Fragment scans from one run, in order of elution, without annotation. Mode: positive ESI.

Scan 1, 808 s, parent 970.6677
Peak m/z	Height %
970.660	100
968.474	5
967.691	6
967.493	10
966.666	6
911.639	9
910.635	8
860.563	4
858.543	5
854.576	4
715.419	7
474.252	8
441.353	4
419.190	7
418.182	11
401.191	6
400.175	8
374.183	5
372.187	5
356.177	4
344.189	7
278.124	5

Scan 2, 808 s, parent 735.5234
Peak m/z	Height %
735.515	100
733.744	5
733.652	8
733.599	14
733.538	15
733.508	16
732.735	7
732.504	8
731.492	7
718.677	9
532.284	8
384.262	8
368.380	9
146.115	18
136.114	8

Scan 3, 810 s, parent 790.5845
Peak m/z	Height %
788.761	32
788.683	46
788.592	25
787.690	39
787.581	38
786.699	28
729.522	24
680.464	31
679.465	31
678.444	100
677.419	65
587.366	30
576.381	25
549.396	32
548.386	48
464.258	29
393.149	24
292.303	50
281.097	34
237.229	34
191.072	25
146.114	26

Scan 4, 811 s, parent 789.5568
Peak m/z	Height %
787.587	87
786.581	100
785.558	40
729.523	23
679.460	21
678.428	40
677.416	65
674.456	21
634.261	23
617.394	50
603.514	24
566.357	26
565.286	47
562.336	31
548.377	39
505.913	26
505.279	29
465.237	29
279.086	52
235.091	25
185.127	23
122.093	34

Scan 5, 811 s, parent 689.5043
Peak m/z	Height %
687.605	42
687.507	100
687.459	18
686.660	33
686.549	31
686.361	22
685.673	19
685.530	29
645.495	27
579.378	20
578.367	61
577.367	73
466.245	27
465.246	55
379.107	28
239.056	23
175.150	24
149.134	18
146.116	85
128.108	25
123.103	27
122.117	25

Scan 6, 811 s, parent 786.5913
Peak m/z	Height %
786.580	100
784.564	68
782.661	12
767.585	13
729.525	15
678.420	25
677.421	36
674.458	10
672.443	16
566.323	14
565.291	11
507.301	16
393.148	13
324.178	11
280.090	13
279.085	32
236.096	11
235.100	26
210.126	11
205.086	13
146.120	12
136.116	19

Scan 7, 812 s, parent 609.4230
Peak m/z	Height %
607.577	91
607.493	77
607.353	42
607.284	45
606.575	100
606.424	75
587.469	50
567.473	46
442.222	51
441.224	79
409.285	53
369.199	61
331.185	79
326.314	36
311.298	38
303.309	54
279.188	38
249.265	56
205.196	58
205.105	47
146.117	53

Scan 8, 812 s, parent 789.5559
Peak m/z	Height %
789.546	100
787.591	15
786.581	19
730.520	4
729.531	3
680.452	3
678.422	7
677.416	12
674.458	4
618.405	3
617.399	5
565.301	3
548.386	4
547.289	3
348.184	3
280.089	3
279.087	13
251.090	3
235.095	6
227.171	3
147.119	3
146.118	3

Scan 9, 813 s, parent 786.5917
Peak m/z	Height %
786.583	100
784.567	32
783.598	11
729.525	17
677.422	50
676.470	11
675.476	20
674.463	27
672.448	15
618.429	21
617.403	14
566.286	14
505.268	18
421.245	13
353.154	13
348.182	13
297.096	12
279.084	32
261.076	12
235.095	35
189.090	13
146.118	14

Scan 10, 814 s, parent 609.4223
Peak m/z	Height %
607.584	57
607.536	32
607.473	100
606.919	34
606.429	33
605.576	35
589.489	27
566.448	31
565.596	31
532.179	29
511.495	36
441.221	24
370.239	24
369.204	27
329.168	33
256.069	29
216.110	28
195.097	30
171.025	29
163.145	26
147.080	25
146.117	40

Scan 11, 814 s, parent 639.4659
Peak m/z	Height %
639.458	100
637.506	12
637.388	6
636.659	7
636.549	6
622.586	7
600.519	9
580.441	13
579.437	28
558.460	6
465.410	7
451.387	7
363.276	7
325.243	6
299.237	14
197.144	9
185.094	10
171.077	6
159.076	8
157.099	10
149.099	6
108.080	5

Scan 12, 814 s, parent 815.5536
Peak m/z	Height %
815.544	100
813.736	7
813.566	9
812.748	8
812.639	8
812.547	8
812.485	7
811.571	4
540.250	4
539.256	11
538.320	5
538.250	49
537.326	6
537.246	59
536.272	6
296.305	7
249.112	7
146.116	10

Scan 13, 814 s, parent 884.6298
Peak m/z	Height %
884.620	100
882.719	14
882.608	7
881.669	11
881.604	7
827.568	7
826.592	7
824.602	31
773.580	6
772.491	7
608.290	6
607.275	8
606.272	11
549.279	11
392.165	10
374.155	11
302.179	22
293.198	8
293.101	9
234.998	8
207.137	7
118.123	13

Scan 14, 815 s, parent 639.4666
Peak m/z	Height %
639.459	100
637.633	2
637.537	2
636.631	2
581.443	2
580.441	5
579.437	23
558.474	2
525.448	2
493.402	3
465.408	2
423.400	2
339.236	2
325.255	2
311.236	2
299.241	3
273.107	2
185.096	3
173.096	2
157.101	3
155.085	2
105.070	2

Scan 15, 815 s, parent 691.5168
Peak m/z	Height %
691.510	100
689.494	65
689.394	6
688.674	5
688.609	6
592.578	6
580.384	8
579.388	24
579.210	5
578.375	6
577.368	8
550.768	5
467.258	8
465.244	7
380.321	7
353.123	7
350.264	7
146.117	18
134.096	6
128.111	4
122.096	6
108.079	6

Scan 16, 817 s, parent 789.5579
Peak m/z	Height %
789.551	100
787.589	6
786.589	7
731.532	3
730.530	9
729.528	21
678.430	4
677.425	8
674.462	3
618.408	3
617.404	11
565.303	2
505.275	4
297.098	11
280.092	6
279.087	35
261.077	5
251.091	3
235.097	5
233.080	3
217.087	3
207.101	6

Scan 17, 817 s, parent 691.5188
Peak m/z	Height %
691.514	100
689.683	4
689.638	4
689.496	34
689.353	2
688.675	3
688.563	3
687.506	4
643.438	3
581.391	3
580.506	2
580.390	7
579.390	26
578.376	6
577.374	3
505.335	3
467.266	3
465.238	4
352.277	3
311.291	3
283.149	3
146.117	13

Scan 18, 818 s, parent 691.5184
Peak m/z	Height %
691.509	100
689.496	29
687.665	3
635.468	4
580.393	10
579.471	4
579.388	30
578.378	6
577.374	18
474.369	3
467.259	7
466.252	5
465.249	8
447.258	4
404.264	3
403.240	6
353.123	5
236.153	4
169.108	3
146.116	19
129.111	7
128.105	4

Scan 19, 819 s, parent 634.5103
Peak m/z	Height %
634.503	21
632.614	69
632.549	31
632.480	35
632.421	31
631.580	26
631.453	36
620.619	21
593.446	18
579.440	100
557.447	21
555.428	22
536.520	20
509.492	18
451.393	16
311.237	22
275.104	26
213.134	23
193.087	20
187.076	23
185.097	18
157.110	20

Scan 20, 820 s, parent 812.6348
Peak m/z	Height %
810.671	3
810.606	5
809.516	6
798.533	3
704.482	2
539.247	5
538.253	35
537.943	3
537.248	100
536.230	3
535.274	2
417.372	4
417.302	4
189.137	3
179.124	3
146.116	9

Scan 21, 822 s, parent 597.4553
Peak m/z	Height %
597.450	100
595.489	6
595.442	2
595.288	3
595.216	3
594.592	4
594.471	2
576.537	2
549.240	2
383.172	2
340.356	1
327.300	2
312.334	2
232.131	2
189.074	1
173.141	2
163.060	2
155.146	2
137.114	2

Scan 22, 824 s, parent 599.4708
Peak m/z	Height %
599.468	100
597.601	3
597.561	3
597.452	25
597.313	6
596.556	7
596.499	2
595.610	1
577.444	2
559.490	2
557.465	1
533.491	2
497.552	2
497.474	1
381.962	2
321.246	1
319.241	2
311.291	1
265.167	1
150.126	1
149.038	1
123.118	2

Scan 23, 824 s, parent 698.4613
Peak m/z	Height %
698.458	100
644.391	5
643.400	4
642.393	11
607.423	11
606.423	21
515.390	4
514.392	4
496.383	6
458.329	6
440.318	21
287.222	4
270.192	4
269.192	13
157.065	6
155.109	5
147.081	4
146.117	5
145.065	4
140.107	3
123.080	7
122.101	3

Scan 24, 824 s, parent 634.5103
Peak m/z	Height %
632.511	36
632.443	63
631.585	48
631.453	54
579.444	100
557.454	44
540.542	35
473.310	38
465.407	36
413.415	38
296.224	23
283.210	37
269.226	35
185.100	95
181.102	24
173.097	25
157.095	30
108.081	30

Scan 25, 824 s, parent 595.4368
Peak m/z	Height %
595.437	96
593.557	64
593.475	100
592.474	39
577.487	69
327.119	29
223.154	36
217.166	44
161.139	42
147.113	34

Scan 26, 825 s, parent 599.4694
Peak m/z	Height %
599.467	100
597.614	1
597.452	49
597.313	7
596.540	5
596.497	2
596.435	3
555.461	1
550.397	1
473.280	2
320.122	2
247.215	2
205.108	2
174.143	2
164.146	2
136.108	2
87.962	2

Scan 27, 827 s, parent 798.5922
Peak m/z	Height %
798.589	100
796.659	5
796.599	9
796.554	4
795.650	5
795.586	11
795.550	10
794.542	5
687.468	11
686.461	23
686.309	6
574.332	5
556.327	4
505.342	5
470.350	6
311.147	6
191.113	6
146.121	6
66.903	6

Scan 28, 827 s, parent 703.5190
Peak m/z	Height %
703.513	46
701.458	40
700.456	100
699.460	31
646.407	4
644.399	8
607.424	5
606.425	6
593.396	5
592.399	4
591.391	10
496.387	5
479.261	5
440.318	9
286.218	6
270.194	6
269.193	5
236.153	6
157.064	10
155.105	8
122.095	4
95.086	4

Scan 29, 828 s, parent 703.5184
Peak m/z	Height %
703.513	100
701.458	18
700.673	3
700.573	3
700.457	23
699.465	4
645.401	4
644.398	3
607.419	6
593.389	4
592.393	8
591.388	37
480.266	9
479.262	19
441.321	3
440.318	3
367.144	6
269.189	3
157.064	3
155.105	3
146.119	4
131.083	3

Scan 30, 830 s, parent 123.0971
Peak m/z	Height %
123.098	91
121.076	26
108.079	26
107.072	100
106.066	79
105.953	34
103.952	19

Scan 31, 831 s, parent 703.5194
Peak m/z	Height %
703.513	100
701.580	1
701.534	1
648.452	1
647.444	1
593.393	2
592.391	10
591.389	28
535.324	1
481.267	1
480.266	2
479.262	12
461.255	3
423.199	1
368.134	1
367.137	2
349.123	1
335.225	1
146.116	1

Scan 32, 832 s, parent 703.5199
Peak m/z	Height %
703.517	100
701.539	1
649.459	1
647.455	1
593.396	3
592.394	11
591.391	24
535.327	2
518.328	1
517.317	1
480.267	3
479.265	10
462.262	1
461.252	1
405.195	1
367.138	2
350.157	1
349.126	1
322.169	1
304.152	1
286.146	1
245.121	1

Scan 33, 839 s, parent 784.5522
Peak m/z	Height %
664.458	13
663.450	10
495.264	8
128.105	4
124.088	4
123.098	11
122.096	100
122.055	7
118.123	5

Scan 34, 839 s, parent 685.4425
Peak m/z	Height %
685.434	100
683.563	1
683.525	1
683.451	1
683.310	1
670.183	1
665.454	1
664.514	1
664.455	1
609.428	1
587.505	1
537.384	1
497.265	2
496.275	1
440.208	1
439.200	1
122.093	1

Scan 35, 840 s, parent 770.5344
Peak m/z	Height %
768.385	5
728.377	10
727.373	19
726.375	23
725.379	14
664.457	5
663.459	17
607.391	8
551.326	9
496.264	6
495.268	11
439.202	6
146.118	6
109.075	19
108.080	100

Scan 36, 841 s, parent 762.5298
Peak m/z	Height %
762.521	8
760.585	3
726.378	7
725.368	19
665.459	11
664.544	4
664.454	38
663.453	100
609.394	3
608.395	6
607.386	14
552.329	11
551.328	31
497.270	4
496.266	34
495.264	56
440.205	4
439.201	20
383.142	2
177.051	3
102.126	5
100.074	4

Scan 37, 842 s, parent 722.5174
Peak m/z	Height %
687.438	2
686.436	27
685.435	100
664.455	6
663.449	16
607.391	3
552.328	3
551.323	5
497.278	2
496.268	4
495.264	13
439.202	3

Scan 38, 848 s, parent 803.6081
Peak m/z	Height %
803.596	31
802.082	7
801.633	9
801.585	9
801.479	4
801.385	9
800.623	5
211.148	7
146.118	100
136.110	5
122.096	6

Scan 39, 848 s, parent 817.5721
Peak m/z	Height %
817.560	100
815.691	7
815.549	5
814.725	6
704.460	7
648.551	5
552.524	5
542.282	6
541.266	11
540.268	41
539.263	77
538.258	34
537.244	6
466.231	5
210.126	5
188.108	4
158.095	6
154.052	5
146.116	12
144.155	5
119.090	5
118.125	5

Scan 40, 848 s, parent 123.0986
Peak m/z	Height %
123.100	26
121.091	17
120.083	8
108.074	24
107.073	100
106.064	63
105.954	11
103.955	14

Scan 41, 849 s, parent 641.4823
Peak m/z	Height %
641.476	92
639.513	8
583.462	11
582.459	41
581.455	100
559.475	5
485.430	6
467.422	4
366.206	4
341.243	3
327.271	5
322.217	7
313.254	9
299.234	6
271.244	4
173.096	3
146.116	4
123.117	4
122.096	7
119.084	3
108.081	4
105.074	4

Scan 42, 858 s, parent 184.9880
Peak m/z	Height %
163.963	12
161.970	38
160.970	18
159.968	13
145.954	28
143.998	16
143.959	81
141.958	50
128.962	17
127.975	35
126.967	49
125.968	12
118.967	45
117.979	48
116.972	100
115.963	13
113.963	13
101.963	53
100.958	19
99.969	81
98.960	87
97.968	39

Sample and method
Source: Cyanobacteria
Acquired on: maXis
Preparation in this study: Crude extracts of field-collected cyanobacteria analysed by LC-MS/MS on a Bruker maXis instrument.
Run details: material: field-collected marine cyanobacteria crude extract; method: maXis LC-MS/MS
Study: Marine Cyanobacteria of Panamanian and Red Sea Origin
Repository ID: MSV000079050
